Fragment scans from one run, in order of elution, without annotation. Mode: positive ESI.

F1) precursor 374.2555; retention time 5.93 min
# Product m/z,Int.
311.1798,100
357.1928,50
329.1029,48
356.1837,47
146.0258,39
291.2832,24
339.2728,18
314.2721,16
293.2941,16
318.2552,14
113.1164,14
342.2680,13
255.2422,11
88.0955,10
233.2288,10
253.1498,10
123.0486,10
86.0878,9
157.0721,9
302.3347,9
286.1886,8
171.0208,8
235.1757,8
279.2971,8
256.1729,8
284.9713,8
177.0795,7
290.1500,7

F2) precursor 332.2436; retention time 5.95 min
# Product m/z,Int.
169.0071,100
151.0952,45
314.2435,40
287.2741,32
112.9925,26
258.2285,20
315.2076,19
304.1415,16
211.1884,12
269.2341,11
123.0180,9
209.1436,7
286.1270,7
239.1586,6
260.0447,6
251.2665,6
141.1007,5
97.0529,5
296.2850,5
142.0898,5
244.1285,5
213.1765,5
171.0053,4
188.1196,4
290.2411,4
109.0213,4
115.0775,4
215.1386,3

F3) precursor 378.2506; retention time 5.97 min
# Product m/z,Int.
360.2283,100
292.2024,37
332.2336,8
277.1549,5
286.1551,3
322.1762,3
318.1837,2
262.1169,2
276.1716,2
143.9716,1

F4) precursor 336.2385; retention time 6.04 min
# Product m/z,Int.
318.3063,100
273.1382,35
252.0786,30
319.2850,29
262.2707,18
123.0962,8
308.3772,7
296.0846,6
120.9817,6
291.3324,6
290.2208,6
139.0965,5
141.0484,5
206.1190,4
276.3168,4
95.1263,4
152.9898,4
300.3202,3
99.0694,3
85.0582,3
138.1080,3
97.0575,3
270.7045,2
302.3470,2
292.1859,2
101.1217,2
173.1299,2
144.1692,2

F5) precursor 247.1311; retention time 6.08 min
# Product m/z,Int.
229.1040,100
219.1750,41
205.1452,40
187.1234,29
189.1233,25
201.1033,21
149.0153,20
190.9395,19
203.0674,16
151.0461,15
173.0923,15
217.2262,10
125.0109,8
230.1022,8
177.1976,6
211.1274,6
133.1085,5
135.0269,5
163.1846,3
185.1149,3
161.0755,2
124.1340,2
175.0627,2
238.1779,2
205.9895,2
189.8472,2
123.0937,1
152.0026,1

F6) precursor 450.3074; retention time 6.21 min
# Product m/z,Int.
392.3618,100
432.4000,22
387.4107,20
123.0536,11
433.3455,10
390.2923,10
372.3640,9
363.4080,9
405.4511,9
394.1978,7
391.2987,7
369.2937,6
292.3004,6
353.4386,6
152.9693,6
137.1042,5
407.1978,5
374.2535,5
345.2392,4
111.0091,4
279.2438,4
399.4647,3
151.0905,3
235.1296,3
121.1007,3
155.1110,3
283.0769,3
319.1930,3

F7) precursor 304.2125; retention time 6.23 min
# Product m/z,Int.
287.0899,100
211.0741,86
286.1647,46
269.0760,40
237.1796,36
251.2406,20
141.0646,18
113.0106,16
125.0818,14
139.0156,13
169.0759,12
127.0965,11
185.1264,9
230.1993,9
241.1156,8
111.1193,8
246.2434,7
165.1088,7
246.9184,7
150.0862,7
272.1396,7
261.1614,6
243.9986,6
212.1349,6
138.1238,6
97.1074,6
151.0441,6
153.0587,5

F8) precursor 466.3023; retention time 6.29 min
# Product m/z,Int.
419.3548,100
448.3690,96
449.2814,95
408.3292,87
421.3507,43
403.2155,34
385.3700,30
393.4133,28
157.1465,24
369.3478,24
381.2175,19
181.2089,19
99.0583,17
353.3463,17
390.1701,15
345.2842,15
123.1490,13
365.3459,9
392.2647,9
329.2891,9
423.1667,7
191.1402,7
425.1728,7
291.2605,6
364.3208,6
431.3788,6
406.1613,6
309.2554,6

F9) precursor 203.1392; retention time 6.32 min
# Product m/z,Int.
74.0315,100
140.0962,59
175.1262,49
170.1143,41
185.1409,37
161.0743,24
133.0650,16
159.1026,15
147.0409,12
156.8164,11
123.0047,9
113.0827,8
83.9426,6
112.0142,6
167.0787,6
145.0937,5
169.0145,5
175.8378,5
143.0946,5
139.1167,4
83.0529,4
127.0894,3
104.9155,3
152.1668,3
119.1588,2
106.9963,2
100.0069,2
116.0541,1

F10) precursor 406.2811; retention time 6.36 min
# Product m/z,Int.
304.1778,100
388.3434,32
361.3622,13
343.2622,8
123.0657,7
322.3304,6
389.3419,6
305.1362,6
112.9749,6
370.3882,6
374.3338,5
348.3130,5
292.3233,4
346.1056,4
360.2834,4
378.3703,4
276.2462,4
327.2469,4
364.2639,3
99.0292,3
349.2734,3
110.9865,3
311.0478,3
309.2661,3
187.0151,3
324.1243,2
167.1371,2
181.0666,2

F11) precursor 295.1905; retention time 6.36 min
# Product m/z,Int.
295.1877,100
221.1174,43
193.1222,21
123.0807,15
175.1119,14
237.1467,14
239.1275,14
137.0964,13
109.1011,12
139.1117,11
101.0232,9
149.0961,9
121.1010,9
277.1774,9
159.1162,9
123.1171,8
99.0440,8
179.1069,8
135.1171,7
203.1067,7
95.0852,7
119.0857,7
133.1011,6
111.0804,5
125.0961,5
177.1274,5
277.2111,5
163.1116,5

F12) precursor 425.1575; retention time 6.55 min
# Product m/z,Int.
408.3301,100
390.2397,20
407.3364,6
365.2416,5
351.2787,5
277.1845,3
367.3701,2
389.2354,2
380.2209,2
295.1836,2
293.2364,2
416.9020,2
337.1788,2
309.1211,2
326.2372,2
136.9389,2
289.2645,1
291.1888,1
253.1591,1
235.2185,1
378.6857,1
379.3258,1
409.2069,1
324.2743,1

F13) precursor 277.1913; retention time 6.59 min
# Product m/z,Int.
259.1562,100
221.1065,29
205.0570,28
203.0621,20
149.0805,15
219.1741,15
217.1907,13
235.1349,10
231.1599,10
241.2031,8
177.0838,8
132.9004,7
179.1979,5
181.1769,5
249.2346,5
194.1812,5
215.1641,4
146.1932,4
245.1491,4
135.0409,4
233.1714,4
167.1316,3
113.1110,3
195.1301,3
123.0759,3
163.0872,3
193.1789,3
109.1299,2

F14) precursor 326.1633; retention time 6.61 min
# Product m/z,Int.
308.2963,100
309.2009,71
243.1831,71
281.3259,67
219.1869,58
251.0879,29
267.2901,15
263.2715,15
298.3036,14
179.1097,14
268.2162,12
266.0039,11
284.2993,11
197.2346,10
291.2813,9
194.2210,8
311.3491,8
252.2147,7
207.0236,7
181.2057,7
256.2510,7
294.0764,6
133.0658,6
249.1725,6
161.0533,6
244.1616,6
196.2245,6
253.2487,6

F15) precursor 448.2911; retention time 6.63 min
# Product m/z,Int.
283.1104,100
403.4012,62
431.3715,39
390.2794,28
385.2858,27
402.6983,25
430.3800,19
413.3439,14
389.2914,11
393.1317,11
367.4092,10
404.3970,9
263.1223,8
432.3625,8
349.3659,7
123.0905,7
406.4061,6
416.3202,5
388.2898,5
289.2259,5
318.2811,5
135.1428,5
290.1737,4
414.4419,4
113.0609,4
310.6729,4
369.3708,4
315.3934,4

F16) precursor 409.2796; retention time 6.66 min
# Product m/z,Int.
292.2010,100
261.1552,50
362.2389,44
336.2169,37
260.1517,24
293.2054,22
123.1170,17
291.1948,13
364.1176,9
346.2492,9
333.2371,8
278.1805,8
128.9538,7
361.2314,7
392.2862,6
246.1327,5
159.0676,3
231.2109,3
270.1701,3
284.0370,3
198.9871,3
99.0574,2

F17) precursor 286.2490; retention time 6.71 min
# Product m/z,Int.
177.0674,100
268.2250,22
269.1660,19
269.2290,19
176.1379,16
134.9979,16
231.0725,16
111.8474,15
179.8759,15
181.2057,15
146.1501,15
99.9528,13

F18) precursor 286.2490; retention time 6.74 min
# Product m/z,Int.
269.1109,100
268.1806,28
241.1835,17
229.1278,8
256.8156,7
259.1865,6
254.1752,5
258.2518,5
226.1284,5
185.1789,4
240.0960,4
177.1543,4
245.1848,4
128.8603,4
212.2097,4
172.0400,4
219.1614,4
244.1859,3
121.0551,3
125.0761,3
233.1200,3
101.0882,3
224.9611,3
186.1990,3
227.1528,3
197.2218,3
251.2549,3
269.9566,2

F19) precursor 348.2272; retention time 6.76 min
# Product m/z,Int.
330.1967,100
331.2270,38
264.1042,20
265.2478,20
285.1546,16
303.1540,13
274.1801,9
153.1423,9
266.1731,9
313.1826,8
246.1495,7
320.2581,7
123.1417,7
267.2763,7
125.1307,6
293.1825,6
181.1038,6
101.1234,6
251.2361,6
165.9800,5
273.2507,5
239.1106,4
288.1833,4
248.1054,4
278.1675,4
286.2792,4
169.1976,4
230.1818,4

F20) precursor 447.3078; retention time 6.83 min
# Product m/z,Int.
402.2896,100
289.1208,86
431.1927,46
141.1506,34
389.1630,24
429.2787,23
387.3640,15
307.2798,12
180.9890,11
345.1362,11
430.4005,10
370.2233,9
401.2063,9
438.8591,9
286.9174,8
255.0831,8
360.2888,8
290.1691,7
327.2117,7
347.4067,7
253.2774,6
400.4147,5
99.1083,5
85.0370,5
182.0838,5
386.6620,4
284.0990,4
373.1436,4

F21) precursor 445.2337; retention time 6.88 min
# Product m/z,Int.
429.0438,100
329.2861,15
255.1584,14
385.2140,11
427.2459,10
377.3407,10
311.3202,6
387.0829,6
315.2779,6
241.2112,6
239.1731,6
357.2088,6
354.9695,5
413.2842,5
400.3126,5
409.2646,4
384.3771,4
436.9612,4
343.2172,4
297.2086,4
371.4439,4
369.2078,4
197.1096,3
399.3894,3
325.1637,3
382.3608,3
211.1002,3
401.0500,3

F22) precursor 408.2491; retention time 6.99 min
# Product m/z,Int.
363.3602,100
292.2259,100
362.2990,80
391.3494,72
332.2880,34
390.3118,27
308.3165,27
360.4062,18
373.3708,11
345.3818,11
389.4232,6
361.2441,6
293.2299,6
348.2334,5
306.2412,4
307.3365,4
323.2288,4
239.1999,3
349.2958,3
372.4217,3
305.1961,3
99.1040,2
352.1108,2
260.1718,2
327.1892,2
207.1259,2
199.1255,2
123.1177,2

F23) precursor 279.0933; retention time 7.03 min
# Product m/z,Int.
279.0935,100
201.0468,1

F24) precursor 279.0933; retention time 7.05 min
# Product m/z,Int.
205.0306,100
261.1298,69
148.9763,32
221.1652,16
243.2058,16
219.1332,8
233.0928,7
247.1088,6
167.0399,6
223.0080,5
203.0997,5
204.1827,5
151.1203,5
165.1603,4
201.2074,4
195.1485,4
262.1626,3
141.0904,3
225.2414,3
183.0998,3
175.0680,3
237.2206,3
193.0966,3
123.0100,3
163.1434,2
197.1289,2
207.0065,2
155.1769,2

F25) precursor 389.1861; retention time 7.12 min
# Product m/z,Int.
105.0697,100
333.1923,80
106.0731,54
107.0763,17
315.1840,3
363.6576,2

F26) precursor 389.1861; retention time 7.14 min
# Product m/z,Int.
333.2439,100
104.9734,43
283.1351,26
105.9921,23
371.2943,13
282.1272,12
265.1556,8
126.9691,7
372.3297,6
107.0484,6
267.1588,4
120.1312,4
264.2089,4
235.2531,4
281.1462,3
119.0733,3
326.2880,3
145.0332,3
109.1039,2
271.2911,2
128.1134,2
234.0804,2
233.2112,2
121.1360,2
251.2566,2
129.0087,2
204.0440,2
357.2057,2

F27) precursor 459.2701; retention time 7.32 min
# Product m/z,Int.
403.3605,100
441.2795,43
442.2390,32
309.3087,27
414.4805,27
385.3940,19
349.8091,15
398.4457,14
329.2481,13
373.1936,13
371.4067,11
401.2690,11
307.3280,10
367.4310,10
360.7199,10
102.0600,9
387.3860,9
315.1821,9
255.1951,9
339.2110,8
313.3568,8
181.2207,8
427.4651,8
383.2532,8
253.2319,8
353.3111,8
183.2107,7
413.3096,7

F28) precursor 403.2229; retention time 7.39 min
# Product m/z,Int.
331.1668,100
201.0511,42
203.0044,35
385.2519,34
330.1601,31
202.0065,31
313.1132,16
329.1295,16
312.2498,6
311.2463,5
386.3167,5
343.1026,3
130.0311,3
129.0071,3
257.1449,3
185.0748,2
367.2922,2
221.0727,2
283.2425,2
183.0710,2
345.1114,2
255.0997,2
111.0674,2
344.2832,1
275.1499,1
370.8347,1
352.2002,1
130.9532,1

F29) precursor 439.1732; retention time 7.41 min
# Product m/z,Int.
421.2599,100
394.3572,92
422.3205,71
381.2242,53
383.2837,34
418.7657,34
393.4303,34
351.2740,29
407.2359,26
379.2576,25
337.2730,25
430.8393,23
293.2157,22
303.1406,21
416.8321,19
338.1702,18
357.3138,18
339.1351,18
361.2987,18
251.0500,18
307.2531,18
321.1802,17
403.4148,13
401.3167,13
205.0762,12
347.1727,11
207.1110,10
325.1625,10

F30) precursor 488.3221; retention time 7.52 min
# Product m/z,Int.
470.3328,100
431.3213,58
471.3248,53
401.2271,47
443.4495,39
376.3155,27
358.3627,25
386.2187,21
362.1218,19
428.8488,19
375.3650,19
370.0739,18
453.4203,18
406.4252,18
402.4787,17
286.0841,16
456.1632,16
319.1638,16
387.3556,15
374.2278,15
388.4351,14
231.1934,14
330.3320,14
329.2365,11
397.3703,11
297.2516,11
371.1342,11
393.3914,10

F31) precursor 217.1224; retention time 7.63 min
# Product m/z,Int.
199.1869,100
173.1595,44
189.1680,32
155.0804,30
157.1035,28
175.1386,27
149.1605,26
130.1121,24
120.9968,19
161.1724,15
158.0850,15
181.1872,11
171.1761,7
132.9547,6
138.1580,6
185.1947,6
135.1120,6
147.1552,6
129.0658,5
115.1282,5
175.9699,3
156.1912,2

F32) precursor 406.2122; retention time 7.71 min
# Product m/z,Int.
388.2936,100
304.2435,68
361.2576,30
389.1988,28
322.3466,9
305.2185,8
397.9861,7
360.2603,6
346.2295,6
373.9529,4
306.2393,4
378.4204,4
248.1967,4
329.1957,3
371.3167,3
362.2117,3
328.1591,3
123.1568,3
364.4371,3
390.4818,2
343.2649,2
268.1197,2
97.0287,2
253.1263,2
221.1476,2
294.1975,2
233.2053,2
387.4450,2

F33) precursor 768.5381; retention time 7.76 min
# Product m/z,Int.
751.6401,100
376.2885,56
393.1622,51
750.4929,20
683.2812,18
708.1531,16
440.2433,16
581.5099,13
709.0070,13
724.6030,12
357.1732,12
465.2711,12
681.2330,11
716.7581,9
658.3673,8
455.0601,8
725.6737,7
301.0854,7
723.7574,7
654.4996,7
483.5641,7
180.9714,7
279.1099,7
734.6185,6
644.6921,6
399.2473,6
387.9915,6
684.4064,6

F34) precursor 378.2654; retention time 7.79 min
# Product m/z,Int.
294.3856,100
359.4489,79
303.3873,52
293.4364,34
302.4588,15
292.7905,6

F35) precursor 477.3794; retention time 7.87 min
# Product m/z,Int.
102.0431,100
376.2569,17
377.2778,11
378.3386,3
459.3351,2
460.2449,1

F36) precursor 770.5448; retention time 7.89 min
# Product m/z,Int.
394.3289,100
753.6070,71
752.1198,50
752.9883,27
306.8745,26
684.5898,23
363.2667,23
468.2513,22
653.2247,21
562.1752,21
712.4389,20
522.2514,20
709.1033,18
582.5140,18
395.8593,18
395.2189,17
738.2087,17
745.3499,16
686.0199,16
414.9655,15
570.3442,14
704.8785,13
477.1544,13
726.2764,13
377.4386,13
728.1894,13
587.3422,13
504.6538,12

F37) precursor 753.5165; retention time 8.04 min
# Product m/z,Int.
377.2627,100
376.2594,57
378.2655,50
495.8162,3
276.2424,3
368.3070,3
389.7160,2
417.1831,2
108.0494,2
733.0939,2
157.0402,2
352.0194,2
334.2267,2
124.1264,2

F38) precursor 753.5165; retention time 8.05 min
# Product m/z,Int.
377.2842,100
376.2865,63
378.2663,62

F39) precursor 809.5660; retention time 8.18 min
# Product m/z,Int.
434.1677,100
416.1636,59
750.6052,26
791.2896,21
724.4830,13
376.3552,13
722.2162,12
174.0500,11
688.3399,11
216.0784,10
748.4568,10
791.9567,8
511.5707,7
749.1380,7
415.2350,7
689.5724,6
633.6590,6
496.7449,6
755.4280,5
772.8524,5
225.1678,5
432.2148,4
641.3737,4
409.2819,4
765.5909,4
493.2271,3
722.8477,3
773.5004,3

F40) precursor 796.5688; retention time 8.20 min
# Product m/z,Int.
737.9106,100
609.4130,53
399.3625,45
752.7645,42
512.9312,40
780.4677,32
441.1151,31
310.1897,30
511.2430,29
404.3684,27
686.4205,26
753.8478,24
575.5354,22
635.4598,22
518.7859,22
608.0806,20
641.7214,20
739.7817,20
432.2440,14
625.4423,14
561.5452,14
711.4233,13
590.4160,13
433.2249,12
603.0458,11
422.4564,8
421.3042,8
788.0887,5

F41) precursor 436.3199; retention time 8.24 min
# Product m/z,Int.
377.3338,100
376.3888,26
378.4121,20
418.4531,14
391.3751,7
335.3599,4
392.2924,3
351.2290,3
427.8929,3
352.4371,2
349.3843,2
336.1487,2
419.3303,2
304.2788,2
323.2706,2
353.2984,2
400.8618,1
209.1341,1
393.0583,1
265.0195,1
288.9853,1
223.1448,1
348.3584,1
394.6801,1

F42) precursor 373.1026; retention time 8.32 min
# Product m/z,Int.
355.1275,100
313.2747,49
356.2487,19
357.1346,17
341.2881,14
317.1561,13
197.1932,12
315.1334,12
310.2751,11
337.3753,11
123.0384,11
338.1683,10
328.1810,10
183.0894,9
364.8987,8
333.0643,8
251.1987,8
289.0258,8
105.1072,7
136.9947,7
331.2991,7
253.0445,7
237.0516,6
358.2578,6
254.3146,6
181.1868,6
285.0628,6
261.1653,6

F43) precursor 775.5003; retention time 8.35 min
# Product m/z,Int.
399.2448,100
398.2413,58
400.2475,57

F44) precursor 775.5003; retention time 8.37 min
# Product m/z,Int.
399.2786,100
400.2656,61
398.3074,57

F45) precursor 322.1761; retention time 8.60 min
# Product m/z,Int.
266.1394,100
304.3527,50
238.2468,16
277.2051,12
305.3133,10
295.1410,9
220.1947,7
261.1895,6
263.1499,5
248.1978,5
292.1010,4
276.2357,4
244.2543,4
262.2407,4
148.9831,4
237.1226,3
286.2124,3
123.0863,3
206.1789,3
247.0557,3
221.1935,3
280.3372,2
287.1396,2
249.0885,2
141.9977,2
234.0905,2
210.9857,2
193.0966,2

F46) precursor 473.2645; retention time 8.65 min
# Product m/z,Int.
455.4052,100
413.1680,74
415.2908,73
456.2593,69
371.3403,58
417.3833,44
253.1080,34
454.7792,33
239.2041,28
410.4089,26
241.1367,25
392.3860,24
195.0425,24
225.1889,23
397.4672,22
405.2719,20
433.0027,19
380.3624,19
330.2523,18
373.4141,16
357.1441,16
375.8507,16
355.2635,15
289.2758,15
386.9333,15
331.1151,15
431.1941,14
166.9344,14

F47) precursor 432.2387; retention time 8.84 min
# Product m/z,Int.
415.3001,100
387.2260,72
414.3476,50
320.8907,43
267.2204,23
374.2826,18
322.9595,18
369.3107,16
319.1252,9
333.1213,8
372.2631,7
211.0279,7
373.2397,6
232.2279,6
344.0377,6
279.2018,6
388.1851,5
322.1046,5
199.1751,5
342.2741,4
197.1253,4
265.2272,4
251.2469,4
281.1595,4
330.8128,4
375.3946,4
400.4321,4
177.1675,3

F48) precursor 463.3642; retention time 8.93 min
# Product m/z,Int.
376.3025,100
418.3276,22
446.2242,18
359.2781,6
390.4186,5
405.3165,5
445.4207,4
375.2838,2
387.3558,2
403.3767,2
417.2133,2
419.2816,1
386.3162,1
249.2307,1
377.3013,1
407.1696,1
444.7079,1

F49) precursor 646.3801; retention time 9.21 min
# Product m/z,Int.
601.3759,100
529.2731,21
401.2267,11
201.0419,7
600.5104,5
583.3152,4
329.1200,2
511.3466,2
383.2362,1

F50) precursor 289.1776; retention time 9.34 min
# Product m/z,Int.
271.1864,100
106.0781,47
229.2812,20
149.0172,19
261.2702,15
243.1923,15
271.9537,14
231.1152,13
107.0480,12
88.1235,10
151.1765,10
191.1559,10
227.2380,9
233.0933,8
201.1410,6
215.2516,5
253.1768,4
167.1522,4
247.2126,4
163.1279,4
219.1491,3
171.1452,3
216.2248,3
123.1582,3
205.1355,3
179.1090,3
193.1741,3
187.1888,2

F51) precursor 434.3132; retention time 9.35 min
# Product m/z,Int.
416.2915,100
350.2443,87
376.2596,84
98.9839,49
249.1603,25
434.3178,23
128.9533,20
301.7935,15
309.7783,14
421.1614,14
99.0784,12
191.0526,12
143.0904,12

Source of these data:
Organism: Homo sapiens
MS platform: LTQ Orbitrap Velos
Run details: treatment: mock infection (no virus); time: 24 h; method: lipidomics LC-MS/MS, positive mode, HSS T3, LTQ Orbitrap Velos; material: primary lung fibroblasts
Title: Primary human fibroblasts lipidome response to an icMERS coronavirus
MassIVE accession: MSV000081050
